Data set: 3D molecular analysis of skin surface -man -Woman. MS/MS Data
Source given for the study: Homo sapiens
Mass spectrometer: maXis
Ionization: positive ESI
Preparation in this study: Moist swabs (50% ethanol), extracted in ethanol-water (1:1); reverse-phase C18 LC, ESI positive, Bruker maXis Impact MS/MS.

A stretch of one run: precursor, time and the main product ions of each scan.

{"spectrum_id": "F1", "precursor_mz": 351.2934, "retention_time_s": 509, "peak_list": [[101.044, 21.9], [197.131, 20.9], [206.944, 17.3], [220.853, 19.9], [227.215, 15.3], [305.187, 15.3], [313.294, 43.9], [330.891, 20.4], [331.304, 40.8], [349.143, 20.9], [349.183, 100.0], [349.221, 38.8], [351.289, 65.8]]}

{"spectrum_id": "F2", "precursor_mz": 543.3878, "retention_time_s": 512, "peak_list": [[135.004, 18.7], [141.165, 22.0], [166.101, 27.8], [219.174, 21.1], [276.153, 26.8], [309.190, 23.4], [309.852, 18.7], [375.199, 18.2], [376.237, 27.3], [385.940, 24.9], [424.326, 19.1], [426.251, 20.6], [435.332, 23.4], [468.326, 22.0], [469.382, 23.0], [480.226, 25.8], [494.936, 23.4], [497.329, 19.6], [506.821, 18.7], [510.356, 44.5], [511.378, 19.6], [532.383, 19.1], [532.925, 21.5], [540.344, 100.0], [540.847, 39.2], [541.345, 39.2], [541.848, 45.5], [543.385, 57.9]]}

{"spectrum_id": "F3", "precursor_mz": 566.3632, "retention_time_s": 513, "peak_list": [[162.157, 5.7], [173.082, 7.6], [226.950, 21.7], [242.918, 6.1], [266.877, 6.8], [294.953, 6.9], [313.984, 6.4], [327.936, 7.6], [362.927, 7.1], [402.792, 7.1], [402.952, 6.1], [430.915, 17.9], [432.923, 6.9], [439.986, 6.8], [478.809, 6.1], [490.770, 10.6], [497.968, 6.2], [498.912, 5.7], [510.861, 10.8], [519.904, 6.6], [532.357, 100.0], [532.793, 7.6], [532.858, 67.7], [533.359, 29.5], [533.873, 10.2], [534.363, 6.6], [562.861, 8.9], [563.333, 7.1]]}

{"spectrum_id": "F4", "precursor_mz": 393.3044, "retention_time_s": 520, "peak_list": [[93.036, 10.7], [108.856, 5.2], [121.028, 10.0], [146.094, 5.9], [148.958, 8.9], [149.023, 100.0], [149.053, 13.4], [150.025, 9.8], [167.032, 26.6], [168.036, 14.8], [177.166, 13.4], [199.940, 11.4], [247.238, 9.8], [256.274, 8.2], [260.894, 5.9], [262.146, 12.0], [275.270, 8.9], [279.153, 8.4], [280.162, 9.5], [281.161, 10.7], [292.712, 5.5], [311.184, 12.0], [351.915, 7.5], [363.320, 9.5], [383.115, 8.0], [388.830, 6.8], [391.286, 6.4], [391.373, 7.3]]}

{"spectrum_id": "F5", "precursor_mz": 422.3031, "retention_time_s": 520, "peak_list": [[111.078, 93.2], [123.117, 64.4], [150.011, 88.1], [194.930, 57.6], [221.137, 100.0], [222.907, 69.5], [287.969, 64.4], [291.895, 44.1], [293.138, 22.0], [354.907, 45.8], [385.190, 61.0], [416.083, 42.4], [419.165, 49.2], [419.764, 79.7], [420.339, 50.8]]}

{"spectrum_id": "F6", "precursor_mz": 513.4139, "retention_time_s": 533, "peak_list": [[200.951, 9.0], [226.956, 10.7], [242.925, 13.3], [243.932, 9.0], [261.182, 8.8], [274.804, 10.5], [277.217, 11.7], [294.941, 7.1], [308.902, 12.1], [310.096, 11.2], [349.175, 10.0], [375.938, 7.9], [376.896, 10.0], [429.171, 8.1], [443.322, 7.1], [469.673, 10.7], [471.385, 7.9], [489.816, 11.7], [510.302, 10.7], [510.337, 7.4], [510.490, 12.1], [510.828, 9.5], [511.178, 9.0], [511.300, 8.6], [511.354, 7.4], [511.624, 6.9], [511.804, 9.8], [513.412, 100.0]]}

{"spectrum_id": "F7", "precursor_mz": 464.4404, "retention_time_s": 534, "peak_list": [[158.962, 43.4], [189.048, 34.0], [197.233, 44.3], [226.950, 43.4], [228.966, 56.6], [255.271, 46.2], [261.916, 27.4], [270.981, 32.1], [272.103, 17.0], [280.004, 33.0], [313.311, 100.0], [329.298, 24.5], [331.327, 41.5], [335.243, 40.6], [352.216, 34.9], [352.806, 40.6], [365.225, 42.5], [381.145, 74.5], [382.934, 36.8], [389.370, 36.8], [430.206, 35.8], [447.406, 34.0], [448.347, 20.8], [448.407, 43.4], [449.409, 34.0]]}

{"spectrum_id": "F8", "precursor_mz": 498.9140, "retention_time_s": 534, "peak_list": [[90.978, 15.1], [136.076, 12.7], [158.966, 36.3], [206.815, 12.7], [226.951, 100.0], [227.946, 11.6], [245.251, 11.3], [245.273, 12.0], [252.882, 11.6], [270.857, 11.6], [294.938, 14.8], [298.857, 12.7], [320.864, 14.4], [320.889, 21.5], [332.945, 12.3], [362.930, 16.6], [372.993, 12.3], [389.045, 17.2], [415.241, 15.8], [430.908, 12.0], [447.210, 13.0], [463.283, 12.3], [475.405, 12.3], [479.997, 26.4], [495.842, 13.7], [497.238, 23.2], [497.355, 14.8], [497.385, 14.4]]}

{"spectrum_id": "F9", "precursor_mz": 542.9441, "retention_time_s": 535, "peak_list": [[101.907, 41.1], [135.004, 38.9], [136.008, 40.0], [200.953, 45.3], [252.891, 47.4], [270.976, 100.0], [309.878, 40.0], [331.196, 46.3], [336.928, 44.2], [404.922, 46.3], [405.835, 33.7], [406.953, 47.4], [448.063, 32.6], [457.233, 49.5], [458.924, 46.3], [473.817, 36.8], [474.945, 77.9], [477.002, 44.2], [486.150, 43.1], [498.841, 33.7], [508.302, 34.7], [523.993, 38.9], [536.239, 36.8], [539.344, 36.8], [539.386, 40.0], [539.848, 40.0], [540.385, 44.2], [541.403, 36.8]]}

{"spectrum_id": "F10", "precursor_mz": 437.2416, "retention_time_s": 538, "peak_list": [[146.933, 18.4], [148.081, 26.5], [252.872, 35.3], [256.065, 25.7], [259.894, 38.2], [263.244, 9.6], [263.273, 15.4], [267.149, 30.2], [270.968, 19.8], [271.036, 28.7], [298.898, 25.0], [320.867, 25.0], [321.866, 26.5], [324.997, 14.7], [351.096, 19.1], [367.120, 22.8], [367.269, 24.3], [372.151, 20.6], [377.305, 24.3], [379.073, 22.1], [435.206, 27.9], [437.236, 100.0]]}

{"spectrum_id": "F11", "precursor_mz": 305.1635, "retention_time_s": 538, "peak_list": [[200.032, 65.8], [214.115, 100.0], [220.935, 81.6], [221.971, 39.5], [231.205, 76.4], [302.715, 73.7], [303.113, 86.8], [303.179, 97.4]]}

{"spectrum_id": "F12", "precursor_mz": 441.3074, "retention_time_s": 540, "peak_list": [[206.014, 43.5], [207.958, 43.5], [226.749, 22.3], [226.943, 47.1], [239.970, 75.3], [260.886, 30.6], [275.107, 31.8], [277.750, 18.8], [293.838, 5.9], [306.890, 36.5], [312.880, 37.6], [315.151, 24.7], [371.153, 42.3], [373.980, 12.9], [384.364, 38.8], [406.717, 62.4], [437.000, 28.2], [437.874, 21.2], [439.232, 42.3], [439.339, 100.0]]}
